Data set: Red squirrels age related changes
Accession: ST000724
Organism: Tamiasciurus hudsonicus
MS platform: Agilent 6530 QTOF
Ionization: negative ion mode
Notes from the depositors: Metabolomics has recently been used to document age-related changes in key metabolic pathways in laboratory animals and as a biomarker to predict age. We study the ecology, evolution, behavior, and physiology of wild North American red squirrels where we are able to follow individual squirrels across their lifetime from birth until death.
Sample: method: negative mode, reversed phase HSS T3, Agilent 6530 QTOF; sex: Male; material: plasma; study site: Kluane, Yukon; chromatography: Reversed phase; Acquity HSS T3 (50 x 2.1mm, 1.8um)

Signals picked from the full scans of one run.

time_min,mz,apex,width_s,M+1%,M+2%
1.61,198.074,1.4e4,6,-,-
1.61,215.036,1.3e4,5,11,41
1.62,147.066,1.2e4,7,8,-
1.72,129.060,6.8e4,10,-,-
1.81,203.055,9.9e3,5,12,-
1.81,207.086,9.4e3,5,12,-
1.87,267.074,3.4e5,6,12,2
1.87,535.155,6.3e4,4,24,5
1.87,303.050,5.3e4,6,13,33
1.87,335.061,2.1e4,6,15,-
1.87,557.137,1.6e4,5,24,9
1.87,365.041,1.5e4,8,15,9
1.87,325.032,1.0e4,9,15,34
1.91,160.044,1.3e4,8,-,-
1.93,142.051,3.0e4,5,9,-
2.02,365.018,2.7e4,8,15,8
2.21,142.051,2.9e4,5,-,-
2.24,207.076,1.2e4,9,14,-
2.35,115.040,7.3e4,14,6,-
2.47,216.981,1.1e4,5,9,-
2.51,232.059,1.8e4,9,13,-
2.56,109.029,1.1e4,8,-,-
2.56,188.986,9.5e5,9,7,5
2.56,164.071,2.0e5,8,10,-
2.56,400.962,5.2e4,7,15,12
2.60,117.055,2.1e4,9,-,-
2.63,144.066,3.2e4,5,-,-
2.63,197.808,1.1e4,8,-,-
2.68,131.035,1.4e4,5,8,-
2.85,236.096,1.3e4,7,12,7
2.90,136.991,1.9e4,4,5,-
3.04,160.842,9.9e3,53,-,-
3.06,117.056,2.6e4,14,-,-
3.07,461.094,1.1e4,10,24,6
3.12,172.991,2.9e5,6,7,6
3.38,218.103,7.2e4,9,12,2
3.53,185.043,1.1e4,8,8,-
3.60,461.094,1.7e4,5,21,6
3.61,117.056,2.4e5,9,6,-
3.62,253.119,1.1e4,4,-,-
3.62,217.018,1.0e4,6,-,-
3.66,274.040,1.6e4,8,15,7
3.67,145.050,2.4e5,9,7,1
3.68,203.082,3.3e5,6,14,34
3.68,407.173,7.6e4,5,27,76
3.68,429.155,2.3e4,6,27,74
3.68,411.162,1.1e4,5,25,-
3.69,239.059,2.6e4,7,17,66
3.69,261.036,1.6e4,4,-,-
3.71,271.070,1.6e4,9,17,34
3.77,258.044,1.0e4,11,14,-
3.92,181.050,5.4e4,6,10,2
3.95,254.081,1.5e4,4,16,33
3.96,218.104,1.6e4,4,15,-
3.97,203.001,2.6e4,6,9,7
4.03,156.066,2.2e4,8,-,-
4.10,285.062,4.7e5,6,12,2
4.10,571.131,9.9e4,4,24,6
4.10,593.112,2.1e4,5,28,14
4.11,307.043,2.5e4,13,15,-
4.14,160.841,9.9e3,48,-,-
4.18,190.054,1.3e4,8,12,7
4.23,258.993,1.2e4,19,12,-
4.27,247.028,1.6e4,9,11,-
4.35,269.067,2.5e4,10,14,3
4.38,158.082,1.1e4,6,9,-
4.41,337.056,2.5e4,5,16,-
4.47,129.056,3.2e5,9,-,-
4.47,197.043,1.4e4,11,10,-
4.49,130.059,2.1e4,9,15,-
4.69,242.997,3.5e4,16,12,-
4.77,138.056,1.1e4,6,9,-
4.82,401.109,1.0e4,5,17,8
4.87,197.043,1.4e4,11,10,-
4.87,129.056,3.6e5,9,6,-
4.92,178.051,2.2e5,7,10,1
4.92,246.038,9.6e3,7,14,-
5.01,161.081,1.6e4,8,8,-
5.07,121.030,1.1e4,6,12,-
5.22,273.007,1.4e4,14,-,-
5.46,205.025,1.8e4,6,-,-
5.46,194.996,1.0e4,5,8,-
5.47,137.037,3.0e4,5,9,-
5.47,297.064,9.7e3,5,16,-
5.66,131.071,3.0e4,5,7,-
5.75,168.989,3.8e4,8,4,-
5.76,192.067,2.7e5,5,11,1
5.76,212.979,5.9e4,7,4,-
5.76,260.054,1.7e4,6,16,2
5.76,385.140,1.5e4,4,27,4
5.76,299.077,1.1e4,8,18,-
5.76,228.043,1.1e4,5,13,33
5.83,250.071,1.6e4,7,15,-
6.31,131.071,5.1e4,6,8,1
6.38,201.023,1.5e4,6,12,-
6.43,231.077,2.8e4,5,15,2
6.50,361.131,2.2e4,5,20,5
6.55,131.071,4.4e4,6,7,1
6.60,249.087,1.4e4,6,-,-
6.66,165.055,5.7e4,5,10,1
6.73,345.135,3.1e4,5,22,4
6.82,241.117,9.9e3,4,-,-
6.83,112.986,1.5e4,294,-,-
6.98,172.098,2.0e4,5,10,-
7.17,199.007,2.1e4,12,10,7
7.23,165.055,2.0e4,6,9,-
7.33,172.098,9.3e4,5,9,1
7.55,345.135,7.9e4,5,21,4
7.56,204.066,1.8e4,5,16,2
7.66,165.032,1.1e4,7,-,-
7.84,297.098,2.9e4,5,16,3
7.88,206.082,4.0e4,5,14,-
8.00,295.082,4.0e4,5,16,3
8.10,245.093,3.3e4,5,15,3
8.41,137.024,2.4e4,9,9,-
8.45,173.081,2.2e4,5,10,4
8.59,171.066,1.5e4,5,11,-
8.63,816.141,1.3e4,7,-,-
8.64,505.976,1.7e4,7,-,-
8.65,381.111,1.3e5,7,21,34
8.66,691.277,2.2e6,5,45,12
8.66,345.135,1.5e6,6,21,3
8.66,713.259,2.0e5,5,42,11
8.66,691.504,1.6e5,4,-,-
8.66,693.507,1.3e4,3,-,-
8.67,239.144,9.5e3,6,21,-
8.69,507.973,1.6e4,6,-,-
8.70,413.122,3.7e4,10,22,5
8.71,403.093,1.1e4,6,23,39
8.77,204.066,1.4e4,5,12,-
8.81,311.093,3.7e4,5,19,4
8.89,143.071,1.1e4,9,9,-
9.07,347.150,2.3e5,5,19,3
9.07,382.151,4.4e4,5,-,-
9.07,695.307,3.9e4,4,40,11
9.07,383.132,3.5e4,5,21,34
9.07,415.138,1.7e4,5,21,5
9.56,309.077,9.5e3,7,24,-
9.67,345.155,2.2e4,5,19,9
9.75,507.209,1.3e4,5,23,6
9.77,189.113,9.7e3,5,9,-
10.04,367.153,1.3e4,5,21,34
10.04,377.182,3.2e4,5,21,4
10.11,345.156,1.4e4,5,17,6
10.32,145.087,1.4e4,5,8,-
10.70,473.146,4.7e4,5,28,6
10.86,349.106,9.8e3,6,15,37
10.86,359.135,9.3e3,5,18,7
10.95,187.097,9.8e4,5,11,1
10.95,209.080,1.0e4,6,12,-
11.53,345.155,1.2e4,11,21,-
11.70,345.156,1.7e4,5,17,5
11.75,509.239,3.1e4,5,29,8
11.85,966.001,9.5e4,4,19,4
11.85,119.036,4.8e4,5,6,-
11.85,955.971,3.6e4,4,17,33
11.93,159.102,1.1e4,5,11,-
11.94,345.155,9.4e3,6,19,12
12.08,523.219,1.2e4,5,31,-
12.26,157.087,1.8e4,9,-,-
12.27,427.161,1.7e4,5,24,6
12.28,527.250,1.2e4,5,30,9
12.32,199.097,1.5e4,5,11,-
12.45,213.113,1.6e4,5,-,-
12.62,345.156,1.9e5,6,17,3
12.62,413.144,1.2e4,5,21,-
12.85,481.078,1.4e4,5,26,7
13.17,209.095,5.4e4,8,9,2
13.18,201.113,1.7e4,5,12,-
13.18,385.187,1.1e4,5,25,12
13.21,537.234,1.2e4,6,32,10
13.29,159.102,4.6e4,6,8,-
13.56,411.239,9.5e3,5,27,-
13.59,395.164,1.1e4,5,27,36
13.67,169.087,1.7e4,6,14,-
13.73,511.255,9.4e3,5,34,-
13.89,303.145,9.9e3,5,19,-
14.01,513.271,2.3e4,5,30,7
14.04,407.208,1.6e5,5,23,6
14.04,397.179,8.5e4,5,23,36
14.07,689.302,2.4e4,7,35,9
14.12,687.288,5.2e4,7,35,-
14.12,493.245,4.6e4,5,28,6
14.30,359.172,2.4e4,6,18,4
14.37,689.303,5.7e4,6,36,9
14.66,429.213,9.5e3,5,21,-
14.82,614.331,2.1e4,8,31,8
15.05,511.256,1.2e4,6,30,-
15.06,614.332,1.7e4,9,30,8
15.14,513.271,2.9e4,5,29,7
15.22,229.144,1.6e4,5,12,-
15.51,453.214,1.6e4,5,25,6
15.62,513.271,2.0e4,5,-,-
15.62,185.118,1.6e4,6,11,-
15.71,511.255,2.0e4,11,30,-
15.90,513.271,1.8e4,5,-,-
15.93,253.144,1.3e4,5,19,3
16.01,242.176,1.8e4,5,16,-
16.01,495.260,1.4e4,5,27,-
16.02,407.208,2.2e4,5,25,6
16.04,509.239,2.4e4,5,29,21
16.06,185.118,2.1e5,5,10,1
16.06,307.061,3.5e4,19,21,-
16.06,253.107,1.2e4,5,14,-
16.08,469.209,4.9e4,5,26,6
16.15,425.218,1.0e4,8,24,-
16.15,415.190,1.0e4,8,25,39
16.19,512.265,1.2e4,7,-,-
16.20,511.255,2.2e4,5,-,-
16.21,497.276,1.8e4,5,29,7
16.52,455.230,5.6e5,5,24,4
16.52,911.466,4.3e4,4,53,16
16.52,523.217,2.7e4,5,26,7
16.52,933.447,1.0e4,4,52,21
16.69,511.257,1.3e4,5,30,11
16.76,239.129,1.7e4,5,19,-
16.88,255.160,1.0e4,5,19,-
16.92,455.229,3.6e4,5,24,7
16.96,329.233,4.6e4,5,20,3
17.01,343.177,7.3e4,5,20,4
17.24,301.202,1.6e4,4,18,4
17.35,594.305,1.6e4,5,32,-
17.47,594.305,1.8e4,8,-,-
17.49,453.213,2.1e4,5,28,7
17.50,187.134,1.1e5,5,11,1
17.54,194.082,5.3e4,6,12,1
17.58,293.176,2.9e4,5,23,4
17.64,287.223,1.8e4,5,18,3
17.64,469.228,1.1e4,12,33,13
17.71,594.305,1.1e4,5,33,-
17.78,453.213,1.4e4,5,25,7
17.85,525.271,2.8e4,5,32,9
17.93,594.306,7.7e4,5,27,-
17.93,584.276,1.2e4,5,32,50
18.03,527.287,2.3e4,5,30,7
18.04,541.337,1.3e4,5,35,9
18.09,594.306,7.3e4,5,30,-
18.09,584.277,1.1e4,5,33,-
18.16,596.321,4.1e4,5,34,7
18.31,498.290,2.0e4,9,32,10
18.37,690.317,1.7e4,33,38,16
18.49,594.305,1.2e4,5,32,10
18.56,514.286,1.0e6,8,29,10
18.56,582.273,3.1e4,11,32,-
18.58,435.203,1.2e5,5,23,4
18.61,594.306,1.0e4,5,-,-
18.68,215.165,1.1e4,4,16,-
18.76,673.308,1.2e4,9,-,-
18.77,333.193,9.5e3,5,18,-
18.85,343.249,1.5e4,7,24,6
18.88,309.207,1.1e4,8,22,9
19.00,578.355,1.2e4,6,31,12
19.05,311.223,1.0e4,6,21,-
19.08,541.339,2.8e4,5,32,7
19.12,371.208,1.1e4,5,20,8
19.23,343.249,1.4e4,6,-,-
19.37,471.243,1.5e4,17,27,-
19.39,416.302,2.0e4,5,24,4
19.43,473.197,2.4e4,4,25,35
19.43,437.220,4.7e5,5,24,4
19.43,875.445,4.3e4,4,51,15
19.43,505.206,2.5e4,5,26,8
19.49,251.129,1.1e4,5,18,-
19.68,578.310,2.4e4,5,31,-
19.68,525.344,1.1e5,5,32,7
19.69,515.315,2.7e4,5,34,38
19.73,309.207,3.1e4,9,20,-
19.86,578.310,2.9e4,7,30,-
19.86,347.222,2.7e4,5,23,-
19.90,311.222,1.2e4,6,22,-
19.96,483.243,1.5e4,15,29,-
19.98,580.327,2.8e4,5,32,7
20.03,525.345,7.1e5,5,32,7
20.03,515.316,1.4e5,5,32,36
20.03,995.661,4.4e4,4,59,51
20.11,578.310,2.0e4,5,30,-
20.13,309.208,1.7e5,4,19,-
20.14,377.196,1.1e4,4,-,-
20.16,580.325,1.1e4,6,-,-
20.20,257.176,7.3e4,5,15,2
20.20,498.290,6.1e4,9,28,10
20.23,391.285,1.8e4,4,26,5
20.23,345.184,1.8e4,5,20,-
20.24,347.193,1.0e4,5,-,-
20.25,311.223,7.8e4,5,19,4
20.29,580.326,1.4e4,5,44,-
20.34,611.380,2.3e4,5,39,10
20.42,385.223,4.3e4,5,21,5
20.52,485.258,9.9e3,15,29,-
20.54,397.223,4.5e4,5,23,5
20.54,279.196,1.1e4,4,22,-
20.59,403.213,3.3e4,4,25,-
20.60,407.281,1.2e5,5,26,4
20.60,453.286,3.4e4,5,28,6
20.60,443.257,2.5e4,4,27,32
20.60,475.269,1.3e4,5,29,-
20.61,498.290,3.7e4,10,28,11
20.61,580.326,1.2e4,6,-,-
20.70,391.285,4.1e4,4,26,5
20.77,309.207,2.9e4,8,20,-
20.89,389.218,1.8e4,7,21,-
20.97,445.296,1.6e4,4,28,6
21.17,399.238,1.1e4,5,25,-
21.22,250.145,9.4e3,4,14,-
21.23,309.207,1.9e4,4,21,-
21.29,285.207,3.6e4,4,17,3
21.29,315.254,3.1e4,4,19,-
21.35,389.270,4.2e4,4,26,7
21.39,265.148,3.5e4,17,-,-
21.41,485.259,5.3e4,14,27,10
21.46,295.228,3.3e4,5,20,4
21.46,271.228,1.8e4,4,17,-
21.55,376.201,2.8e4,7,45,-
21.56,753.407,3.2e4,6,41,12
21.59,295.228,1.1e5,3,19,3
21.59,331.201,1.1e4,4,20,-
21.60,293.213,9.4e4,4,19,-
21.64,512.300,3.9e4,4,26,5
21.65,317.212,4.9e4,4,21,-
21.65,363.217,1.4e4,4,24,11
21.69,293.212,6.4e4,3,19,-
21.71,311.223,1.5e5,3,19,3
21.71,562.316,8.0e4,4,30,6
21.71,552.287,1.4e4,4,32,35
21.71,333.205,1.4e4,3,19,-
21.74,467.303,1.1e4,3,28,10
21.75,474.263,1.6e4,3,26,-
21.80,391.286,2.3e5,4,24,4
21.80,427.262,3.9e4,3,28,38
21.80,437.291,2.2e4,4,28,7
21.80,783.578,1.8e4,3,53,16
21.80,459.273,1.6e4,4,28,-
21.83,297.243,8.5e4,9,19,-
21.83,319.228,6.8e4,3,21,-
21.83,378.242,4.6e4,4,23,4
21.84,586.315,1.6e4,3,33,9
21.84,337.238,2.2e4,3,24,-
21.84,199.170,1.8e4,3,14,-
21.86,120.996,1.7e4,4,5,7
21.87,562.317,5.1e5,3,28,6
21.87,552.287,6.4e4,4,28,35
21.87,361.205,2.5e4,3,21,20
21.87,630.303,2.3e4,4,33,8
21.87,878.521,1.0e4,3,49,25
21.88,526.315,1.2e4,4,27,-
21.88,814.559,1.0e4,4,43,-
21.89,295.228,5.2e4,7,19,-
21.89,429.300,1.0e4,3,29,-
21.90,343.083,1.2e5,3,18,3
21.90,474.263,5.5e4,4,24,5
21.90,894.518,3.1e4,3,-,-
21.92,377.202,3.4e5,3,20,-
21.92,136.991,2.6e5,3,4,5
21.92,755.410,1.7e5,3,40,18
21.92,413.178,6.5e4,3,21,37
21.92,477.126,4.5e4,3,32,13
21.92,445.188,3.5e4,4,23,9
21.92,777.391,3.3e4,3,42,19
21.92,435.159,1.5e4,4,22,40
21.92,870.517,1.5e4,4,48,24
21.94,538.316,4.9e4,6,26,7
21.94,349.239,6.3e4,3,23,3
22.00,249.150,1.9e4,3,18,-
22.01,564.332,6.5e5,3,30,6
22.01,554.303,7.7e4,4,28,37
22.01,632.319,2.9e4,4,32,8
22.03,383.225,1.1e4,3,24,-
22.04,526.316,1.1e5,4,24,7
22.04,476.279,1.0e5,3,24,5
22.04,588.331,1.0e5,4,31,7
22.04,317.212,2.7e4,3,22,-
22.04,516.287,1.6e4,4,25,35
22.04,578.303,1.5e4,4,32,45
22.04,130.944,3.8e4,12,14,5
22.04,100.934,3.1e4,12,14,-
22.04,116.928,1.5e4,55,-,-
22.04,144.923,1.2e4,12,16,14
22.04,380.257,1.1e4,5,-,-
22.06,500.279,3.4e4,3,29,6
22.09,313.238,5.1e4,3,19,3
22.10,297.243,2.1e4,8,22,-
22.12,632.319,2.4e4,3,33,8
22.13,554.303,8.8e4,5,28,34
22.14,564.332,1.1e6,4,31,6
22.14,504.310,1.3e4,5,30,7
22.15,588.332,1.5e5,4,32,6
22.15,299.259,5.4e4,7,22,-
22.16,476.280,4.6e5,3,24,4
22.16,995.613,3.5e4,3,55,19
22.16,612.331,1.1e4,3,35,10
22.16,578.304,1.0e4,4,33,38
22.17,500.280,1.1e5,3,28,5
22.17,524.279,2.1e4,3,31,-
22.19,971.612,1.7e4,3,53,19
22.19,540.333,4.9e5,3,27,5
22.19,530.303,4.8e4,3,26,35
22.19,469.317,1.3e4,3,31,-
22.20,608.319,1.5e4,4,28,10
22.21,452.281,1.6e4,3,-,-
22.22,552.332,1.5e4,5,33,-
